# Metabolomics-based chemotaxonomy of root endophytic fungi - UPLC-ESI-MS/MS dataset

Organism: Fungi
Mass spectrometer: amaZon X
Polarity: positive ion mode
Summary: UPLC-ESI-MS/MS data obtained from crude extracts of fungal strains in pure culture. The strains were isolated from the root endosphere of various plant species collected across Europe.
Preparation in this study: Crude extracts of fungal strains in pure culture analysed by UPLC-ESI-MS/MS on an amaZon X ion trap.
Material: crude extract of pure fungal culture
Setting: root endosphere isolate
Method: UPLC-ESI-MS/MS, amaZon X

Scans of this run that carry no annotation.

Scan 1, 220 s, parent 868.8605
414.1077 / 40
415.2034 / 13
722.4344 / 100
722.7980 / 5
723.4221 / 84
723.5409 / 8
724.3737 / 34
725.4501 / 7
851.5004 / 5
866.4869 / 6

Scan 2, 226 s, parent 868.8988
382.1427 / 9
400.7391 / 11
414.1572 / 24
415.1319 / 17
722.3596 / 100
722.6522 / 16
723.3444 / 83
723.6179 / 13
724.4510 / 40
850.3631 / 13

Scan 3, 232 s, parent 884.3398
430.1086 / 15
736.3306 / 10
737.3923 / 10
738.4129 / 37
739.3326 / 19
864.3945 / 8
865.4075 / 9
866.4897 / 61
867.4547 / 30
882.4786 / 100

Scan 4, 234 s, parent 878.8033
388.0163 / 23
406.0400 / 38
424.0943 / 18
425.0470 / 19
732.4812 / 21
735.3153 / 18
859.5345 / 17
860.3445 / 100
860.5835 / 35
861.4140 / 35

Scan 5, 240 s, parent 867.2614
412.1378 / 35
413.1728 / 15
720.4008 / 100
720.5374 / 9
721.3813 / 100
722.4307 / 57
723.3624 / 16
848.4838 / 8
849.4632 / 11
865.5189 / 14

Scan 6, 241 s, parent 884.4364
394.0590 / 17
395.0932 / 14
410.0790 / 24
702.2754 / 21
737.3889 / 13
738.3318 / 15
865.4332 / 27
866.3519 / 20
882.4054 / 100
882.5957 / 28

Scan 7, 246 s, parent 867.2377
412.1339 / 17
413.1897 / 10
414.1200 / 9
720.4151 / 48
721.3936 / 46
722.3960 / 40
723.4168 / 13
850.5133 / 100
850.7311 / 9
851.4819 / 60

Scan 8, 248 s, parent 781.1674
494.8230 / 31
540.9520 / 35
558.8091 / 23
560.8627 / 23
565.5316 / 28
621.8582 / 42
622.3229 / 100
622.6733 / 79
623.4963 / 46
624.7437 / 28

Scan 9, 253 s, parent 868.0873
722.4391 / 38
723.4047 / 23
850.5292 / 100
850.7264 / 20
851.4915 / 55
852.4481 / 16
862.4811 / 24
863.4696 / 18
864.4794 / 12
866.4774 / 47

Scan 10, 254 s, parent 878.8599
408.0944 / 15
424.1390 / 12
426.1276 / 24
586.1835 / 16
731.3466 / 12
732.3596 / 47
733.3240 / 26
734.4116 / 100
734.6561 / 11
735.4111 / 38

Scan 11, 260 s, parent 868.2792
704.3615 / 3
705.3822 / 5
706.3507 / 4
720.3887 / 4
721.3729 / 5
722.3674 / 4
850.4637 / 13
851.5747 / 6
866.4935 / 100
866.6826 / 20

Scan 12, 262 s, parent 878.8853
424.0639 / 33
425.0924 / 16
716.3250 / 13
732.3272 / 100
733.2824 / 28
733.5128 / 17
734.3994 / 22
735.4166 / 14
860.4017 / 36
861.3712 / 19

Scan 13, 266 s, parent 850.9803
378.1541 / 7
379.1623 / 2
396.1019 / 31
397.1350 / 23
558.2432 / 8
704.3692 / 99
704.6035 / 8
705.3843 / 100
706.4009 / 33
707.4244 / 9

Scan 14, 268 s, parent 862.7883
390.0985 / 4
408.0975 / 26
409.0990 / 13
715.4749 / 3
716.3773 / 100
716.5999 / 8
717.3515 / 74
718.3864 / 23
719.3939 / 5
860.5292 / 23

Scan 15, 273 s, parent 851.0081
332.8656 / 8
396.1093 / 28
397.1461 / 29
398.1531 / 9
652.1471 / 9
704.3723 / 100
705.3839 / 82
706.3732 / 53
706.6063 / 12
707.4733 / 8

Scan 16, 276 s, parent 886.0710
368.1832 / 15
396.1531 / 61
397.1705 / 29
412.1240 / 44
413.1464 / 14
704.3665 / 22
720.3530 / 23
866.4970 / 24
867.4571 / 16
884.4981 / 100

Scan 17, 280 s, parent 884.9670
396.1597 / 65
397.1864 / 22
412.1489 / 36
704.3897 / 66
705.4244 / 23
720.3884 / 21
738.4020 / 33
739.3410 / 22
866.5123 / 100
867.4616 / 61

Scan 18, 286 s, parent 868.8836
398.1664 / 10
414.1518 / 23
415.1640 / 8
722.4728 / 68
723.4136 / 48
724.4176 / 14
850.5468 / 100
851.4619 / 55
852.4671 / 17
866.5056 / 23

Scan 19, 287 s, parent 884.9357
396.1507 / 63
412.1470 / 41
704.3970 / 54
705.3632 / 24
838.4985 / 54
839.5024 / 28
852.4778 / 81
853.4504 / 26
866.4860 / 100
867.4222 / 52

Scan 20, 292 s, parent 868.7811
380.1893 / 24
381.1969 / 7
414.1682 / 9
722.4689 / 29
723.4444 / 23
724.4730 / 9
850.5258 / 100
851.4672 / 49
852.5044 / 18
866.5305 / 88

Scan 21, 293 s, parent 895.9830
722.3688 / 12
749.4924 / 25
750.3947 / 29
751.3025 / 9
751.5148 / 8
781.4066 / 9
850.4911 / 100
851.4832 / 47
852.5360 / 12
866.4705 / 10

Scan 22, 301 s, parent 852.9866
380.1497 / 5
381.0972 / 3
398.2043 / 24
399.1525 / 10
400.1584 / 2
706.4186 / 100
707.4064 / 69
708.3951 / 20
709.3914 / 3
850.6011 / 3

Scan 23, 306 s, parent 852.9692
398.1705 / 24
399.1748 / 8
400.1875 / 2
706.4361 / 100
707.4025 / 64
708.4165 / 19
709.4608 / 3
850.5587 / 4

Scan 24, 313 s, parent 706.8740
380.1327 / 13
381.0776 / 6
398.0980 / 36
399.1306 / 18
413.0930 / 3
560.2761 / 100
561.2274 / 41
562.3538 / 9
688.3343 / 11
705.3579 / 6

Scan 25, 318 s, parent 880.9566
398.1713 / 29
706.3602 / 45
707.4299 / 38
734.4568 / 57
735.3980 / 40
764.4333 / 25
834.5112 / 100
835.5303 / 70
836.5125 / 19
850.5067 / 16

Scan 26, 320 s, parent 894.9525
398.1497 / 51
706.4186 / 100
707.3942 / 72
748.4412 / 97
749.4640 / 86
750.4047 / 69
834.4890 / 96
835.5244 / 74
878.5338 / 51
892.5412 / 39

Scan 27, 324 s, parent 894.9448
398.0916 / 47
706.4120 / 95
707.4377 / 63
734.3642 / 87
748.4012 / 99
749.3901 / 43
750.4470 / 100
834.5283 / 95
835.5219 / 57
878.5740 / 80

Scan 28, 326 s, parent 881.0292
398.1634 / 28
706.4986 / 15
734.4415 / 100
735.4261 / 74
736.4180 / 27
748.4501 / 22
834.5181 / 74
835.4937 / 47
852.4683 / 35
878.5250 / 47

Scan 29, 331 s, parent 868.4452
706.4042 / 30
722.3943 / 32
723.3766 / 22
822.4742 / 36
836.4467 / 75
837.4490 / 30
850.5200 / 100
851.4520 / 64
866.5222 / 79
868.4572 / 71

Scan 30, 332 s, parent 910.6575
398.1937 / 24
399.1430 / 12
748.4832 / 100
749.3989 / 55
750.4270 / 18
764.4794 / 79
765.4708 / 56
766.5110 / 13
850.5010 / 39
851.4766 / 37

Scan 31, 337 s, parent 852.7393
380.1106 / 3
398.2166 / 23
399.1871 / 8
400.2173 / 3
706.4246 / 100
707.4228 / 69
708.4116 / 27
834.3705 / 3
850.5277 / 27
850.7878 / 3

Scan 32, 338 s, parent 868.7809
706.4192 / 58
707.3239 / 54
721.3573 / 40
722.2929 / 60
723.3260 / 71
836.4560 / 57
837.4399 / 61
850.5166 / 100
851.5368 / 62
866.5374 / 54

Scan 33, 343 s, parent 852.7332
380.2220 / 4
381.2042 / 3
398.1864 / 22
399.1561 / 12
706.4313 / 100
707.4106 / 70
708.4103 / 23
709.4837 / 3
832.3665 / 2
850.5128 / 60

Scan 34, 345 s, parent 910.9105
748.4218 / 70
749.4394 / 63
750.5211 / 43
764.4167 / 69
765.3687 / 51
766.4083 / 27
850.4479 / 29
851.4058 / 19
880.3838 / 100
891.4082 / 22

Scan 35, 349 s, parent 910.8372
492.9568 / 15
748.4808 / 51
749.3965 / 42
750.4442 / 15
764.4918 / 72
765.4006 / 100
766.4128 / 42
850.5140 / 34
891.2547 / 25
892.3452 / 12

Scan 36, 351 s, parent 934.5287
313.9349 / 7
315.9292 / 20
331.8983 / 30
592.0765 / 8
608.1709 / 9
610.0870 / 100
611.0591 / 30
656.0756 / 26
657.0702 / 7
888.2671 / 11

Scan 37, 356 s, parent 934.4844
315.9029 / 18
331.8903 / 35
592.0478 / 11
609.0583 / 13
610.0275 / 100
611.0522 / 35
656.1083 / 25
888.2537 / 13
914.4112 / 14
915.2451 / 11

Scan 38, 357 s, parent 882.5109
409.0466 / 32
410.1086 / 12
427.0794 / 100
428.0602 / 22
555.1683 / 16
573.1773 / 40
574.1781 / 15
736.5164 / 12
864.3279 / 18
880.4771 / 34

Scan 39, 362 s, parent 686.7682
296.8969 / 57
370.9279 / 57
409.1297 / 55
498.0532 / 100
500.0232 / 49
586.2127 / 99
587.2850 / 89
588.2716 / 55
609.1785 / 59
669.2354 / 83

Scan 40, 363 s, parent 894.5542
402.0871 / 57
442.0839 / 57
748.3455 / 67
749.3130 / 45
857.3261 / 49
858.3643 / 79
861.2495 / 52
876.3350 / 100
877.3080 / 66
878.4536 / 86

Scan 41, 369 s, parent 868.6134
398.0692 / 10
410.0933 / 100
411.1059 / 31
706.4218 / 14
707.3848 / 13
722.4707 / 27
723.4025 / 12
849.3210 / 16
850.3026 / 28
851.4230 / 9

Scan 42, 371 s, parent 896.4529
395.0477 / 27
410.1652 / 39
428.0546 / 37
437.0745 / 28
618.0227 / 26
750.2535 / 28
860.2465 / 32
877.2701 / 61
878.2642 / 100
879.3642 / 43

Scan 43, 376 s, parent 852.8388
348.9588 / 4
398.1972 / 36
399.0688 / 12
525.1428 / 4
706.3911 / 100
707.4203 / 61
708.3933 / 20
709.3347 / 5
833.3464 / 4
834.3212 / 12

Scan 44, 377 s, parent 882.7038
392.0840 / 9
410.0357 / 17
428.1028 / 100
429.0903 / 23
590.2438 / 9
591.2645 / 5
736.3401 / 49
737.4147 / 21
863.3834 / 5
866.4175 / 4

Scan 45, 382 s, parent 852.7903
398.1944 / 27
399.1549 / 9
706.3403 / 100
706.5283 / 10
707.4144 / 87
708.4236 / 23
709.4528 / 10
833.3356 / 7
834.2924 / 12
835.4618 / 11

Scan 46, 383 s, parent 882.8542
411.0985 / 64
427.1383 / 42
428.1280 / 94
429.0857 / 42
736.2941 / 58
737.2399 / 62
863.4120 / 98
864.2972 / 100
865.3660 / 72
866.4293 / 71

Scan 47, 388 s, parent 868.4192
398.1106 / 17
412.0882 / 25
413.1330 / 20
722.3741 / 56
723.3814 / 23
832.3225 / 24
849.4086 / 100
850.3980 / 66
851.5161 / 18
866.4681 / 21

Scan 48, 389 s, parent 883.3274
413.0938 / 42
426.0256 / 30
427.1248 / 26
428.1228 / 59
736.3768 / 27
863.3691 / 37
864.3716 / 57
865.3287 / 90
866.3367 / 100
881.4124 / 34

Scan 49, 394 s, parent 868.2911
395.0614 / 43
707.3699 / 21
721.3670 / 21
722.3101 / 23
723.3476 / 38
848.4084 / 23
849.3563 / 100
850.3862 / 68
851.3339 / 26
866.4453 / 22

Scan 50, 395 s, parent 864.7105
383.0221 / 31
410.0980 / 30
413.1707 / 28
535.1188 / 26
828.3812 / 32
844.6449 / 31
845.3873 / 47
845.5826 / 38
846.5060 / 100
847.2750 / 87

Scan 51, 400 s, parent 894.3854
417.9276 / 27
420.0979 / 25
439.2563 / 24
569.1119 / 25
860.2781 / 22
874.6013 / 50
875.3980 / 59
876.3102 / 100
877.2292 / 32
877.5576 / 42

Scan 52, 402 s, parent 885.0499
413.1336 / 15
429.1175 / 26
737.3413 / 14
739.3386 / 14
849.5048 / 26
850.4690 / 10
865.4552 / 100
866.3899 / 43
867.4946 / 42
868.3895 / 26

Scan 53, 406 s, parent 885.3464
395.0999 / 57
414.0115 / 53
431.0726 / 63
577.1583 / 41
593.2530 / 71
849.3874 / 100
850.4803 / 58
865.5000 / 51
867.4369 / 72
868.3510 / 62

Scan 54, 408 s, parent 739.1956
282.0542 / 31
516.0530 / 29
558.5900 / 27
678.2678 / 27
684.3971 / 27
703.2509 / 40
704.0589 / 35
719.2430 / 29
720.2505 / 100
721.3453 / 56

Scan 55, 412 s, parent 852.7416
398.1366 / 21
399.1242 / 10
412.8704 / 4
560.2341 / 4
706.3721 / 100
707.4021 / 72
708.3629 / 20
833.3265 / 9
834.2566 / 6
836.2382 / 4

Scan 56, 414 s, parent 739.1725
411.1633 / 66
429.1576 / 77
591.1112 / 75
653.3831 / 54
685.2936 / 74
702.2159 / 69
719.3398 / 98
720.3719 / 67
721.1827 / 100
722.2650 / 86

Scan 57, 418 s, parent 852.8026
398.2179 / 17
399.1591 / 13
706.4345 / 100
707.4086 / 67
708.3486 / 24
816.3342 / 5
833.4016 / 9
834.3187 / 9
835.3342 / 13
836.3506 / 10

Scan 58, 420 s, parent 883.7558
393.0953 / 7
411.0546 / 24
412.0973 / 5
429.0756 / 100
430.1034 / 21
591.2289 / 39
737.3395 / 8
847.2808 / 6
865.3577 / 12
866.3456 / 8

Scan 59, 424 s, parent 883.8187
411.0868 / 18
412.2132 / 11
429.1092 / 100
430.1290 / 23
591.2645 / 36
592.2932 / 7
737.3513 / 10
738.3526 / 9
865.2678 / 8
866.3959 / 7

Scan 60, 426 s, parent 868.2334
398.1641 / 22
706.3394 / 25
722.3675 / 35
723.3592 / 25
848.2207 / 19
848.5085 / 22
849.3461 / 42
850.4029 / 77
851.4187 / 20
866.4147 / 100
